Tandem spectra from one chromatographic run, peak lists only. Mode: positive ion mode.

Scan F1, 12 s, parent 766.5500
86.096 172
146.982 210
184.073 999
185.079 49

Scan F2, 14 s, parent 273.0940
68.003 12
80.949 15
88.076 18
118.972 43
144.901 13
150.104 61
200.240 13
230.141 14
273.094 999

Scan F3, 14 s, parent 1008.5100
54.079 41
67.055 42
86.096 579
95.086 61
146.982 999
290.764 47
337.309 43
569.541 55
605.145 61
621.496 217
714.412 52
728.680 54

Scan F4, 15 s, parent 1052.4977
61.014 41
76.966 44
86.096 504
146.982 999
311.925 52
426.026 52
447.360 46
447.475 48
559.206 51
597.493 108
780.559 82

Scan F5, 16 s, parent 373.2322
59.050 42
64.978 52
71.079 43
90.977 999
155.945 55
158.965 75
327.226 470
328.235 63

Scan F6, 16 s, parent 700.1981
73.029 47
73.048 75
91.053 62
91.058 360
181.074 76
184.076 217
237.079 999
238.061 54
238.083 225
239.101 61
283.892 53
355.071 148
356.073 57
359.033 228
429.096 118
489.450 55
537.940 58

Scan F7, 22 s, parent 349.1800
62.972 27
90.977 62
104.969 31
151.097 49
168.174 38
304.265 56
349.183 999

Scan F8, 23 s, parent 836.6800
86.096 282
91.057 72
125.001 41
146.982 183
184.073 999
185.077 97
653.614 43

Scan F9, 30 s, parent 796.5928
86.096 192
125.000 52
146.982 104
184.073 999
185.077 84

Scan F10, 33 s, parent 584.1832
91.058 127
167.057 100
237.057 55
237.079 999
238.080 215
281.053 63
299.061 548
300.063 130
355.070 152
356.074 74

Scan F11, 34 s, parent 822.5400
86.096 309
146.982 241
162.958 101
184.073 999

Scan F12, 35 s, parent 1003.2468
73.047 214
91.057 999
93.054 179
167.055 259
285.009 251
286.014 120
287.011 182
299.061 264
300.067 156
301.059 267
355.070 304
356.070 254
357.067 348
358.069 200
359.034 183
360.029 133
361.026 265
362.034 124

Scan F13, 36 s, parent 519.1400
73.047 85
91.057 375
149.045 146
167.055 492
184.076 56
223.064 104
225.043 111
239.094 83
281.050 102
283.034 56
299.029 49
299.061 999
300.062 246
301.059 72
344.976 123
345.983 59
359.029 79
502.508 51

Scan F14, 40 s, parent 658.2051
91.058 127
237.079 999
238.084 213
285.013 48
299.061 161
355.070 244
356.074 69

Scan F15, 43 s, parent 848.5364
57.070 45
67.055 48
81.070 70
86.096 523
95.086 79
146.982 999
184.073 464
575.503 52
597.485 150
598.485 66
721.477 78
780.551 104
781.553 60

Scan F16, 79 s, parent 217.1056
90.949 49
128.951 102
146.963 55
158.083 40
172.954 87
176.935 57
176.972 259
177.967 95
193.950 78
194.944 999
194.985 92
195.944 95
200.128 556
212.958 77
217.105 162

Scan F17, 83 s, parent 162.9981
80.945 135
84.960 206
98.955 47
99.044 46
102.970 47
116.966 377
117.055 51
117.966 42
139.982 999
140.984 96
141.979 44
146.081 53

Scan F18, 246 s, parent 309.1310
57.071 45
61.042 40
84.961 39
199.926 43
220.908 53
221.909 143
263.907 106
286.921 585
287.924 56
309.130 999

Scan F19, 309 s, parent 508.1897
104.107 67
184.073 134
237.057 54
237.079 999
238.080 237
239.080 79

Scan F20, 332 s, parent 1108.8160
57.070 44
81.070 60
86.096 404
95.085 71
146.982 999
575.504 53
597.485 174
598.488 68
721.480 87
722.481 41
780.551 142
781.553 67

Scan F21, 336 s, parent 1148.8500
86.096 202
146.982 202
184.073 999
185.077 63

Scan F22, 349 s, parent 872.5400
57.071 45
86.096 610
95.086 74
146.982 999
184.073 260
621.483 166
622.498 91
804.564 45
805.561 45

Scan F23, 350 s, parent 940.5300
71.074 53
86.097 575
146.982 999
184.076 260
216.023 46
371.811 64
413.757 56
621.497 114
622.492 60

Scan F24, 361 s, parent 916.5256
81.070 40
86.097 434
146.982 999
597.483 171
721.489 49
780.566 98

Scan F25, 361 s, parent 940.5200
86.096 646
95.086 48
146.982 999
184.076 121
547.620 41
564.977 43
621.496 190
623.510 49

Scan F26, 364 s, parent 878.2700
86.096 174
146.982 148
184.073 999
185.079 69
305.985 47

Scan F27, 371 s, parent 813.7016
86.096 133
125.000 41
146.982 54
184.073 999
185.077 103

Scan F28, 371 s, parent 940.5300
81.071 47
86.096 475
91.058 53
146.982 999
237.083 125
299.064 97
355.075 103
621.495 134
623.507 50
745.487 50

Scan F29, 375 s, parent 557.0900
55.015 60
87.045 254
245.939 76
265.277 57
355.095 63
366.815 65
376.697 77
417.242 71
455.887 74
462.704 77
485.305 591
486.311 109
487.326 74
557.094 999

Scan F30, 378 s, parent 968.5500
86.096 555
95.086 51
146.982 999
649.529 143
650.522 63

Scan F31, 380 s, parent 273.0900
50.931 10
67.923 12
87.045 20
144.874 12
150.104 13
273.094 999

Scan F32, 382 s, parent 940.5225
71.086 42
81.070 46
86.096 553
95.086 46
146.982 999
578.901 41
621.499 159
622.499 59
745.489 51

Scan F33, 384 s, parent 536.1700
73.048 105
91.057 285
149.045 131
167.055 459
223.067 52
225.043 64
239.099 104
281.050 109
282.278 89
283.035 42
299.029 49
299.061 999
300.061 297
301.058 96
344.983 122
359.027 70
415.037 105
416.044 52

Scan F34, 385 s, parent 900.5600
57.071 41
71.086 43
86.096 538
95.086 47
146.982 999
184.076 111
649.513 136
650.526 46
832.601 44

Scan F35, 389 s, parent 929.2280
73.047 252
86.097 194
91.057 999
93.055 157
146.982 413
167.058 206
225.045 78
285.013 155
287.011 219
299.060 254
300.066 194
301.058 321
355.075 224
356.076 218
357.074 318
358.075 183
360.035 150
361.033 225

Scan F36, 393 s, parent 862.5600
50.916 53
51.942 57
86.097 589
95.086 95
104.936 78
146.984 999
184.076 349
255.082 83
491.698 78
722.746 103

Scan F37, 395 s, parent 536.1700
73.047 57
91.057 241
149.047 166
167.056 530
239.099 125
281.055 107
281.298 63
282.279 249
283.034 44
299.030 53
299.061 999
300.061 285
301.065 53
344.983 150
359.034 51

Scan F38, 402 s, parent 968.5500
57.071 47
81.071 43
86.097 580
95.086 46
146.982 999
234.110 43
341.404 42
649.520 126
832.593 57

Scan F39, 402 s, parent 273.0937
65.962 10
87.045 27
150.104 47
233.078 22
273.094 999

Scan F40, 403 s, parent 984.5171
71.086 44
86.097 406
97.912 44
146.982 999
192.817 41
208.978 44
417.280 42
523.883 50
597.496 181
780.564 81
907.306 48

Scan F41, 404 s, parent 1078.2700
73.048 201
86.097 206
91.057 999
93.055 186
146.982 474
167.058 180
287.012 177
299.066 212
300.066 200
301.064 367
355.076 255
356.077 224
357.068 454
358.073 228
359.069 146
360.034 157
361.032 242
362.033 182

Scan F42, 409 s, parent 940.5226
86.096 481
95.087 43
121.102 41
146.982 999
621.495 173
622.495 65
623.511 64
746.498 41
804.558 53

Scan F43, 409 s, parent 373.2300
90.977 999
96.020 45
124.070 52
264.120 61
327.226 713
328.236 297
342.746 64
350.706 53

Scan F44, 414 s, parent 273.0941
65.893 8
87.045 21
90.977 12
150.104 15
246.791 10
267.024 11
273.094 999

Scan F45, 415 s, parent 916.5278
81.070 49
86.096 425
146.982 999
597.498 124
780.551 54
781.565 54

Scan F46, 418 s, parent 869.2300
73.048 319
91.057 999
93.055 173
146.984 206
167.058 220
184.076 426
237.083 422
238.083 233
239.080 273
285.014 197
287.012 216
299.066 193
300.067 183
301.059 299
356.078 244
357.075 336
358.076 189
361.033 180

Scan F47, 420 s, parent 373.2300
57.024 42
90.977 974
92.913 51
101.030 51
327.227 999
328.232 130
342.013 58

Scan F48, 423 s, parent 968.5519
57.071 44
67.055 47
71.086 41
86.096 539
146.982 999
403.953 43
552.347 41
649.526 224
650.528 67
832.587 51

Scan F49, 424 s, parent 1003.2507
73.048 240
86.097 148
91.057 999
93.055 147
146.984 225
167.057 181
225.047 147
285.014 161
287.012 196
299.066 295
300.064 88
301.064 218
355.076 187
356.077 186
357.068 290
358.075 166
360.034 102
361.026 261

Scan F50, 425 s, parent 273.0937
87.044 29
88.076 10
117.155 9
132.072 10
138.901 10
140.830 10
221.009 9
273.094 999

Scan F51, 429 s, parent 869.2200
86.097 271
91.058 231
146.983 235
184.074 999
185.079 63
226.954 138
355.076 57
401.678 69

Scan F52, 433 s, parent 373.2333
64.035 45
85.865 43
90.977 848
192.926 55
232.932 50
327.227 999
328.235 216
373.239 121

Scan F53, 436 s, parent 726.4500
86.097 123
146.983 172
685.433 999
686.438 504
687.450 42

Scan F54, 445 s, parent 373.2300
50.971 47
70.974 47
74.096 47
90.977 957
180.201 57
327.226 999
328.232 176

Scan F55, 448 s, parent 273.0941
57.071 11
76.933 9
87.045 15
87.889 13
106.087 12
115.080 12
137.081 13
150.104 24
273.094 999

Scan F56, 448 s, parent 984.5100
81.071 48
86.097 397
95.086 48
146.982 999
597.495 105
598.497 50
780.563 114
781.553 45

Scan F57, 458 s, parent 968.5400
81.071 49
86.096 553
95.086 57
146.982 999
184.075 60
649.527 130

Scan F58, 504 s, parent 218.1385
90.948 43
172.954 77
176.936 53
176.974 135
177.970 56
194.943 999
195.943 177
196.940 177
200.128 327
201.134 49
212.954 86

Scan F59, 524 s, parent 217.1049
128.951 64
172.953 101
176.932 62
176.974 164
177.970 45
190.965 48
193.947 86
194.944 999
194.985 55
195.943 114
200.128 406
212.954 77
217.105 184

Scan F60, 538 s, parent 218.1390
128.952 56
172.953 116
176.936 65
176.974 135
177.970 49
190.966 45
194.943 999
194.985 52
195.944 178
196.943 178
200.128 359
201.134 45
212.957 90
218.141 57

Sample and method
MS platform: Q Exactive
Study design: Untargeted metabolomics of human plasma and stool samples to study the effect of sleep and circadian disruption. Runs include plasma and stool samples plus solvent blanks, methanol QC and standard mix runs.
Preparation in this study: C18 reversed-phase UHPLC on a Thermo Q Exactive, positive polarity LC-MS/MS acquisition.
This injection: run type: pooled QC; method: C18 RP-UHPLC, positive mode, Q Exactive
Data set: ONR HumanStudy
Tags: Sleep
